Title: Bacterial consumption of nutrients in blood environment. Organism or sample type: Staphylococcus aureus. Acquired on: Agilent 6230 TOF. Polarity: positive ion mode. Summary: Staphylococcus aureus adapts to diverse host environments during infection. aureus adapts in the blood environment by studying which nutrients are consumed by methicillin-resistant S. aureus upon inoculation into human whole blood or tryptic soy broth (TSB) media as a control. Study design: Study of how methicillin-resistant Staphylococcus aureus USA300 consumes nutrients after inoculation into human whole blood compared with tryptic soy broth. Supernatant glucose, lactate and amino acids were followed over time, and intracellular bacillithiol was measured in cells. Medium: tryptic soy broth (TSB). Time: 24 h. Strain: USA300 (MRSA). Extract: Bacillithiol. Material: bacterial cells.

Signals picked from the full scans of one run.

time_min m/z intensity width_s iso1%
1.50 471.279 8.0e5 4 23
1.50 132.067 1.5e5 17 -
1.50 513.325 9.7e4 4 30
1.50 499.309 9.0e4 4 -
1.50 924.661 7.7e4 5 53
1.50 910.645 7.4e4 4 53
1.52 447.300 8.6e5 4 -
1.52 88.076 6.8e5 4 -
1.52 425.318 6.2e5 4 22
1.52 442.344 4.9e5 4 27
1.52 146.119 3.1e5 4 -
1.52 384.304 3.0e5 4 22
1.52 505.341 3.0e5 4 28
1.52 500.385 2.4e5 3 29
1.52 483.360 2.2e5 3 28
1.52 202.077 1.9e5 5 -
1.52 929.616 9.1e4 6 53
1.52 528.416 6.8e4 3 -
1.52 558.427 6.6e4 3 -
1.52 177.054 5.9e4 4 -
1.52 915.601 5.7e4 6 55
1.53 331.217 1.6e6 4 17
1.53 158.084 1.2e6 5 9
1.53 389.259 1.1e6 3 20
1.53 273.174 7.7e5 4 -
1.53 251.191 6.2e5 4 14
1.53 309.234 5.9e5 4 17
1.53 144.067 5.1e5 4 7
1.53 326.261 2.2e5 4 -
1.53 110.096 1.2e5 4 -
1.53 202.109 6.5e4 7 -
1.55 130.051 1.1e6 5 6
1.55 188.096 7.6e5 4 11
1.55 216.129 2.4e5 4 -
1.55 199.112 1.7e5 5 -
1.55 193.147 1.3e5 5 -
1.55 356.140 7.8e4 3 -
1.55 179.096 6.5e4 224 -
1.55 272.083 6.4e4 5 -
1.55 268.088 5.6e4 3 -
1.57 215.130 2.1e5 4 -
1.57 240.091 1.3e5 10 -
1.57 324.124 1.3e5 5 -
1.57 733.438 1.3e5 5 40
1.57 210.082 8.9e4 4 -
1.57 291.104 6.1e4 4 -
1.58 218.108 5.8e5 5 11
1.58 186.080 1.8e5 7 10
1.60 170.084 6.6e6 5 10
1.60 228.128 1.3e5 5 -
1.60 211.112 1.2e5 5 -
1.60 705.407 7.9e4 5 37
1.60 308.129 7.5e4 6 -
1.60 225.092 6.9e4 5 -
1.62 339.162 6.3e5 5 23
1.62 132.102 9.9e4 22 -
1.62 352.160 6.3e4 6 -
1.62 518.218 6.0e4 5 35
1.63 215.179 9.2e4 4 -
1.65 104.070 3.4e5 6 -
1.65 146.079 8.6e4 14 -
1.65 87.055 5.5e4 6 -
1.67 229.088 5.7e5 6 10
1.67 663.361 2.5e5 5 35
1.67 251.070 9.0e4 5 -
1.68 302.177 1.5e5 6 18
1.68 658.405 6.1e4 6 35
1.70 160.099 6.3e4 7 -
1.72 378.199 5.9e4 99 -
1.73 114.091 2.9e5 6 -
1.73 102.057 2.1e5 5 -
1.73 172.136 9.9e4 6 -
1.73 296.168 7.0e4 4 17
1.75 116.071 4.4e5 6 -
1.75 74.060 2.1e5 6 -
1.75 409.180 1.8e5 13 20
1.75 304.157 1.6e5 7 -
1.75 157.100 8.9e4 5 -
1.77 326.139 5.0e5 8 15
1.77 629.284 1.1e5 5 31
1.82 60.045 1.2e7 21 3
1.82 120.102 2.7e5 23 -
1.82 134.082 5.8e4 24 -
1.83 118.086 6.9e6 20 -
1.83 101.071 1.5e6 22 -
1.83 342.123 2.1e5 7 14
1.83 106.087 1.6e5 26 -
1.83 148.099 9.0e4 27 -
1.85 282.113 9.2e4 7 -
1.88 269.116 1.2e5 9 -
1.90 248.119 3.4e5 6 13
1.90 717.471 8.4e4 31 40
1.90 270.106 7.8e4 5 -
1.90 160.099 5.9e4 6 -
1.92 204.091 1.1e5 10 -
1.93 211.074 2.6e5 7 9
1.93 523.478 8.8e4 41 37
1.95 189.091 1.5e5 8 -
1.97 326.139 3.0e5 8 15
1.97 88.075 2.3e5 10 -
1.97 133.088 6.9e4 10 -
1.98 304.157 9.0e4 8 -
2.02 86.060 9.7e5 7 5
2.02 144.104 3.7e5 7 9
2.02 298.119 1.7e5 8 15
2.02 268.137 1.3e5 6 -
2.02 127.087 1.2e5 7 -
2.03 173.083 1.1e5 5 -
2.03 124.039 1.1e5 6 -
2.07 239.106 3.5e5 8 11
2.07 217.122 1.9e5 6 -
2.07 290.214 7.8e4 7 17
2.07 455.219 5.7e4 7 25
2.08 61.040 3.8e6 7 2
2.08 119.083 3.0e6 5 -
2.08 102.069 5.6e5 4 -
2.08 243.118 5.0e5 7 9
2.12 621.388 4.0e5 8 34
2.12 599.406 7.7e4 8 35
2.15 309.124 6.8e4 10 15
2.17 100.076 3.7e6 8 -
2.17 158.121 9.3e5 7 10
2.17 282.153 8.0e5 7 13
2.17 141.103 3.9e5 7 9
2.17 199.149 3.2e5 6 12
2.17 160.135 1.2e5 67 -
2.18 276.115 9.7e4 7 -
2.18 146.118 9.1e4 66 -
2.20 217.110 2.2e5 8 -
2.22 218.118 1.2e5 9 12
2.23 240.101 1.7e5 9 -
2.25 158.084 6.5e4 5 -
2.30 59.053 4.0e6 106 -
2.30 117.092 2.9e6 94 -
2.30 119.103 6.0e5 78 -
2.30 184.086 1.4e5 85 -
2.30 133.087 7.6e4 57 -
2.32 75.044 8.4e4 91 -
2.33 394.240 6.5e4 9 24
2.33 155.049 5.7e4 84 -
2.35 349.145 8.2e4 95 -
2.35 147.104 7.4e4 95 -
2.35 243.140 6.8e4 50 -
2.37 105.089 2.6e5 91 -
2.37 365.157 1.5e5 66 -
2.38 241.125 3.5e5 84 15
2.38 224.110 1.6e5 85 -
2.38 89.061 6.2e4 91 -
2.38 229.125 5.9e4 76 16
2.45 146.064 3.3e5 8 -
2.45 261.136 8.7e4 10 14
2.48 537.505 6.7e4 54 -
2.50 183.082 1.9e6 85 -
2.50 84.081 1.6e5 92 -
2.50 552.512 5.6e4 51 -
2.55 120.103 1.8e5 90 -
2.55 551.509 1.4e5 51 -
2.65 227.181 8.6e4 8 -
2.75 305.165 7.5e4 13 -
2.76 79.021 1.1e5 9 -
2.78 222.102 7.6e5 10 9
2.78 465.176 3.2e5 7 19
2.78 204.091 1.5e5 11 -
2.78 745.502 1.3e5 53 44
2.80 244.085 2.1e5 11 -
2.80 285.112 1.4e5 11 13
2.80 302.127 9.0e4 10 19
2.90 245.116 8.7e4 15 -
2.96 284.106 8.0e4 9 -
2.98 394.177 1.9e5 10 18
3.05 123.056 2.2e6 8 -
3.05 311.140 7.9e5 10 13
3.05 164.085 3.6e5 8 -
3.05 124.081 2.5e5 4 -
3.05 305.136 2.0e5 8 -
3.05 181.101 2.0e5 8 -
3.06 289.157 2.5e5 9 15
3.06 599.281 1.1e5 7 29
3.08 349.185 7.0e4 14 18
3.33 194.122 5.6e4 207 -
3.36 267.113 6.1e4 11 19
3.43 384.159 7.3e4 233 -
3.46 124.086 2.2e5 64 9
3.68 259.110 1.5e5 11 13
3.71 847.552 7.8e4 13 51
3.71 825.570 6.6e4 13 52
3.71 399.314 5.5e4 233 -
3.81 383.154 3.3e5 233 -
3.91 568.463 1.0e5 14 36
3.91 554.447 6.5e4 13 40
3.96 246.093 1.7e5 119 -
4.01 205.065 1.8e5 48 -
4.05 540.432 1.7e5 12 35
4.06 263.108 1.0e5 120 -
4.06 471.287 6.2e4 13 40
4.25 151.088 1.0e5 10 -
4.33 205.083 8.7e5 13 12
4.35 584.458 5.4e4 10 37
4.38 204.093 1.2e5 9 -
4.40 282.126 1.4e5 11 -
4.41 298.104 3.2e5 9 15
4.45 475.332 8.7e5 9 28
4.46 468.448 5.3e5 17 32
4.55 205.065 1.5e5 46 -
4.58 440.417 8.0e5 16 30
4.61 516.250 8.5e4 66 41
4.68 393.253 7.1e4 8 31
4.78 64.016 2.0e6 114 -
4.78 342.271 6.8e4 16 22
4.78 132.138 5.8e4 203 -
4.83 122.058 4.9e6 112 -
4.83 105.042 3.6e6 114 -
4.83 81.031 1.8e6 114 4
4.83 139.075 1.6e6 114 -
4.83 163.087 8.5e5 115 -
4.83 180.103 5.6e5 114 -
4.83 146.071 4.1e5 115 -
4.83 328.292 9.5e4 40 22
4.86 115.122 9.3e4 193 -
4.91 179.089 6.0e4 9 -
4.93 75.098 7.2e4 204 -
4.93 415.050 6.8e4 81 -
4.93 90.976 6.2e4 63 -
4.95 140.078 1.1e5 112 -
4.98 256.174 1.1e5 122 -
5.03 74.097 1.3e6 193 -
5.03 102.127 2.3e5 120 -
5.03 106.045 1.9e5 112 -
5.08 186.225 1.4e5 11 13
5.08 197.119 1.1e5 112 -
5.10 268.110 2.2e5 9 17
5.13 274.280 8.3e4 15 20
5.15 174.042 1.9e5 9 7
5.15 152.063 1.3e5 9 7
5.15 215.070 8.4e4 9 9
5.16 262.186 5.9e4 10 23
5.23 205.098 1.5e5 8 -
5.23 548.361 7.9e4 8 59
5.25 489.216 5.7e4 234 -
5.26 452.232 1.4e5 9 -
5.30 166.089 1.5e6 6 11
5.30 353.229 4.9e5 10 25
5.30 224.133 2.4e5 6 14
5.30 120.083 7.6e4 5 -
5.31 367.246 2.1e6 9 26
5.31 207.117 4.8e5 7 13
5.33 430.251 3.2e6 6 24
5.33 474.277 1.0e5 9 27
5.35 265.092 1.1e6 6 12
5.35 287.074 2.1e5 7 12
5.35 551.151 9.8e4 5 25
5.35 573.133 7.8e4 5 23
5.35 529.169 7.2e4 5 -
5.35 256.052 5.7e4 10 15
5.36 374.225 1.2e5 6 22
5.36 256.182 9.3e4 7 -
5.38 130.160 2.8e6 7 10
5.38 228.238 6.5e5 6 16
5.38 182.085 4.0e5 6 -
5.38 171.189 1.4e5 7 11
5.38 358.265 1.0e5 6 23
5.38 312.237 9.0e4 92 -
5.38 188.205 6.8e4 7 15
5.38 240.129 5.7e4 6 -
5.40 416.236 8.0e4 5 24
5.41 223.113 1.9e5 7 -
5.41 187.148 7.6e4 6 -
5.43 132.103 8.8e6 7 8
5.43 173.132 5.3e6 7 10
5.43 190.148 1.8e6 7 11
5.43 86.096 8.1e5 7 6
5.43 314.180 2.3e5 10 14
5.43 252.115 2.2e5 5 -
5.43 192.160 7.7e4 9 -
5.43 250.233 7.6e4 5 18
5.43 178.012 6.1e4 9 -
5.43 355.017 5.7e4 8 -
5.43 178.147 5.6e4 7 -
5.45 272.192 5.7e5 7 16
5.45 333.035 8.4e4 8 10
5.46 134.046 1.8e6 7 5
5.46 175.075 4.5e5 7 -
5.46 192.091 3.4e5 8 11
5.46 144.984 1.3e5 5 -
5.46 202.128 8.4e4 6 18
5.46 222.117 8.4e4 7 -
5.46 88.039 7.0e4 7 -
5.46 74.024 6.5e4 7 -
5.46 146.982 5.9e4 5 -
5.48 150.061 6.7e5 7 7
5.48 415.050 8.0e4 11 20
5.51 179.112 7.2e4 6 -
5.53 146.118 1.2e5 7 -
5.53 229.126 6.5e4 6 -
5.53 331.231 6.2e4 7 -
5.55 191.089 4.0e5 7 -
5.55 330.234 2.0e5 6 -
5.56 306.119 1.7e5 4 14
5.56 282.126 8.8e4 5 -
5.56 298.208 5.9e4 5 -
5.58 460.261 2.6e5 6 25
5.58 138.090 8.5e4 6 -
5.58 192.028 6.8e4 16 -
5.60 148.062 8.2e6 11 6
5.60 206.107 4.2e5 10 10
5.60 317.102 2.9e5 10 11
5.60 130.050 2.4e5 10 7
5.60 295.120 2.2e5 7 -
5.60 84.044 2.0e5 10 -
5.60 102.055 1.8e5 11 5
5.60 188.132 1.4e5 14 -
5.60 170.045 1.3e5 10 -
5.60 361.066 1.1e5 15 13
5.60 386.167 8.4e4 10 18
5.60 552.082 7.3e4 13 19
5.60 330.139 6.3e4 10 15
5.61 159.115 9.8e5 17 -
5.63 258.115 8.1e4 8 -
5.63 383.049 6.6e4 16 12
5.66 102.100 1.1e5 8 6
5.70 189.092 1.1e6 14 9
5.76 118.086 3.5e6 10 -
5.76 176.132 6.1e5 10 9
5.76 72.081 4.4e5 10 6
5.76 119.095 2.2e5 8 10
5.76 300.164 1.0e5 11 15
5.78 160.111 3.4e6 11 8
5.80 139.074 9.8e5 14 7
5.80 180.103 3.4e5 15 -
5.80 123.061 1.8e5 16 -
5.80 246.093 6.1e4 10 -
5.81 197.119 6.7e4 13 13
5.83 316.220 1.6e6 12 19
5.83 171.153 6.7e5 10 11
5.83 178.076 5.0e5 10 -
5.83 175.075 1.2e5 15 -
5.83 179.090 7.2e4 8 -
5.85 211.075 8.0e4 8 -
5.85 338.216 6.6e4 7 -
5.86 156.141 1.0e6 8 10
5.86 197.168 7.9e4 8 15
5.88 58.065 6.7e5 7 -
5.88 167.083 1.4e5 4 -
5.88 360.245 1.3e5 9 22
5.88 183.082 8.8e4 24 -
5.90 145.099 3.6e6 11 13
5.90 248.228 9.2e5 7 16
5.90 254.132 6.1e4 4 -
5.90 225.128 5.6e4 6 17
5.91 147.112 1.4e5 6 -
5.91 353.128 5.7e4 9 22
5.93 162.115 2.2e6 10 -
5.93 60.056 4.2e5 7 -
5.93 286.148 4.0e5 9 12
5.93 118.061 2.7e5 6 6
5.93 113.071 1.6e5 11 -
5.93 153.066 8.8e4 9 -
5.93 176.137 8.5e4 5 -
5.93 148.105 8.4e4 9 13
5.95 104.071 1.1e7 10 7
5.95 136.063 4.0e5 7 7
5.95 190.135 1.4e5 5 9
5.95 164.128 7.8e4 10 -
5.95 174.118 7.0e4 7 -
5.95 175.111 6.9e4 8 -
5.95 208.182 5.5e4 5 -
5.96 130.098 2.8e6 8 -
5.96 161.095 5.4e5 9 -
5.96 70.065 1.4e5 8 -
5.96 112.086 1.1e5 8 -
5.96 202.126 1.1e5 8 -
5.96 260.179 1.0e5 6 -
5.96 241.146 8.8e4 6 -
5.96 141.069 7.8e4 5 -
5.96 219.138 5.6e4 9 -
5.98 143.119 1.1e5 8 -
6.00 178.137 1.9e6 7 12
6.00 185.134 1.5e5 8 -
6.00 387.131 6.8e4 7 16
6.01 205.061 7.3e4 7 -
6.03 74.097 4.2e6 5 5
6.03 162.081 6.7e5 3 -
6.03 150.129 5.0e5 6 12
6.03 115.123 2.5e5 6 -
6.03 118.097 2.4e5 7 -
6.03 101.073 1.0e5 7 -
6.03 116.082 1.0e5 7 -
6.03 134.032 9.0e4 6 -
6.03 135.093 8.7e4 6 -
6.03 160.101 6.4e4 6 -
6.03 273.050 6.2e4 5 -
6.03 158.156 5.7e4 7 13
6.05 117.099 2.0e5 80 -
6.05 128.108 1.6e5 4 -
6.05 132.139 1.6e5 5 10
6.05 256.173 1.5e5 5 13
6.05 216.201 6.5e4 5 14
6.05 134.118 6.2e4 31 -
6.08 74.060 1.9e6 5 4
6.08 102.127 5.3e5 25 -
